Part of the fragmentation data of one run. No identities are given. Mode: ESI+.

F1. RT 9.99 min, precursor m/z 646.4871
strong (>30%): 588.531 589.536
medium (5-30%): 262.245 264.262 576.544 588.399 590.536
weak (<5%): 142.944 299.112 644.595

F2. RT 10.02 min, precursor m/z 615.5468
strong (>30%): 239.093 357.063 615.546
medium (5-30%): 167.054 241.089 287.008 299.064 300.053 301.061 355.067

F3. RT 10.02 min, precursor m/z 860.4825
strong (>30%): 158.964 226.949
medium (5-30%): 146.977 198.127 199.125 588.529 619.436 619.475 743.469 792.486

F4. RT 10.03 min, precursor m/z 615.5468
strong (>30%): 615.546
medium (5-30%): 239.096 241.092 285.007 300.064 301.059 356.070 357.067 358.068 420.989

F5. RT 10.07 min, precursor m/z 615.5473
strong (>30%): 239.096 287.010 300.062 357.061 615.546
medium (5-30%): 167.054 285.010 301.061 356.071 358.074

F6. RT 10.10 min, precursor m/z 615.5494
strong (>30%): 239.097 240.097 241.101 286.011 287.000 301.061 356.049 357.062 420.995 615.548

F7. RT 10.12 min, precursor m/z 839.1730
strong (>30%): 839.179
medium (5-30%): 146.979 226.951 264.058 299.060 300.065 301.054 355.067 356.068 357.066

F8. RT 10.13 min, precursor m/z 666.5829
strong (>30%): 311.292
medium (5-30%): 312.294
weak (<5%): 200.950 226.936 271.182 283.254 356.354 602.543

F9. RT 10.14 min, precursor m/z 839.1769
strong (>30%): 839.175
medium (5-30%): 146.982 223.059 226.950 264.060 299.069 301.058 355.066 356.066 357.063

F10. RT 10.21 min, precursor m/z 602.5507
strong (>30%): 602.551
medium (5-30%): 135.004 260.956 561.410 584.515 600.502
weak (<5%): 220.188 599.522

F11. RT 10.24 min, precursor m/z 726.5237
strong (>30%): 184.072 590.541 591.552 685.435
medium (5-30%): 542.484 543.486 588.533 592.549 666.478 686.441

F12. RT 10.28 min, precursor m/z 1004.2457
strong (>30%): 1004.243
medium (5-30%): 226.951 355.069 356.073 357.065 421.229 619.472 743.461 802.530 803.531

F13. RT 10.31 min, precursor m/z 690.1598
strong (>30%): 690.158
medium (5-30%): 167.056 239.097 240.095 357.067 359.033 360.025 361.022 362.025 431.086

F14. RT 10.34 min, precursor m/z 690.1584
strong (>30%): 690.158
medium (5-30%): 225.044 239.093 357.067 359.029 360.030 361.024 362.024 431.084 432.083

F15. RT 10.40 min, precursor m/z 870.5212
strong (>30%): 146.980 619.465 620.481 743.468 744.468 802.535 803.534
medium (5-30%): 166.080 226.944 264.055

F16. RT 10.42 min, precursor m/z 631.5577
strong (>30%): 158.964 226.949 631.560
medium (5-30%): 250.242 301.214 347.247 347.289 628.497 628.554 629.564

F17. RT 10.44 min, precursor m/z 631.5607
strong (>30%): 631.555
medium (5-30%): 158.960 226.946 250.258 347.294 348.276 349.294 589.427 628.567 629.549

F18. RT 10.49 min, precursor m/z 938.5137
strong (>30%): 146.981 619.476 620.463 743.463 802.533
medium (5-30%): 226.952 745.455 803.505 803.547 804.525

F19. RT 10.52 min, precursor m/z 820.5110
strong (>30%): 146.982 421.229
medium (5-30%): 184.070 221.064 321.146 422.215 422.236 569.449 693.445 752.525

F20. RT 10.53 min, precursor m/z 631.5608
strong (>30%): 347.292 631.561
medium (5-30%): 158.966 226.951 348.293
weak (<5%): 135.002 226.884 589.512 590.522 629.477

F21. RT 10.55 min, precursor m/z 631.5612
strong (>30%): 631.563
medium (5-30%): 158.964 226.949 347.289
weak (<5%): 134.999 264.266 307.279 347.172 348.296 589.517

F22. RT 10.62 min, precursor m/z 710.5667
strong (>30%): 642.579 643.573
medium (5-30%): 644.591
weak (<5%): 149.023 164.009 421.216 643.397 643.483 645.564 707.531

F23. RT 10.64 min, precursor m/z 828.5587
strong (>30%): 146.983 645.487 646.498 769.479 828.552
medium (5-30%): 184.073 623.504 624.503 647.489 770.489

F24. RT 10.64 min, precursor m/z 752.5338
strong (>30%): 184.074 616.566 617.569
medium (5-30%): 146.981 547.471 569.459 618.578 693.450 709.383 752.524

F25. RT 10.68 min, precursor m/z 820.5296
strong (>30%): 146.981 158.964 226.954 421.234
medium (5-30%): 184.074 321.143 422.237 569.463 616.564 617.564

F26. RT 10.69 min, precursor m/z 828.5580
strong (>30%): 146.983 645.489 646.492 769.482 828.560
medium (5-30%): 184.076 623.500 645.324 647.479 770.489

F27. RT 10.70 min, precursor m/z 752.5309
strong (>30%): 146.982 184.074 616.569 709.387
medium (5-30%): 569.458 617.573 693.447 710.386 711.379 752.532

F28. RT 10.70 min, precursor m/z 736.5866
strong (>30%): 668.599 669.606
medium (5-30%): 146.979 184.076 226.962 670.606
weak (<5%): 158.962 167.983 421.193 670.508

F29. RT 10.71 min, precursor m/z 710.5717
strong (>30%): 642.583 643.585
medium (5-30%): 643.478 644.593
weak (<5%): 134.999 421.231 642.416 644.507 653.376 708.433

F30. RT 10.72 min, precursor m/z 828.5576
strong (>30%): 146.982 645.490 646.493 769.484 828.555
medium (5-30%): 184.075 623.503 624.516 647.502 770.489

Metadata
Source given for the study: animalia
Instrument: maXis
Preparation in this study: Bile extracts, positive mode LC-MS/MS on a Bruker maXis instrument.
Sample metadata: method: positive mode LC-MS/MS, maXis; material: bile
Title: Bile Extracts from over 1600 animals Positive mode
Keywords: Bile Acids, Animals, Bile Salts
Accession: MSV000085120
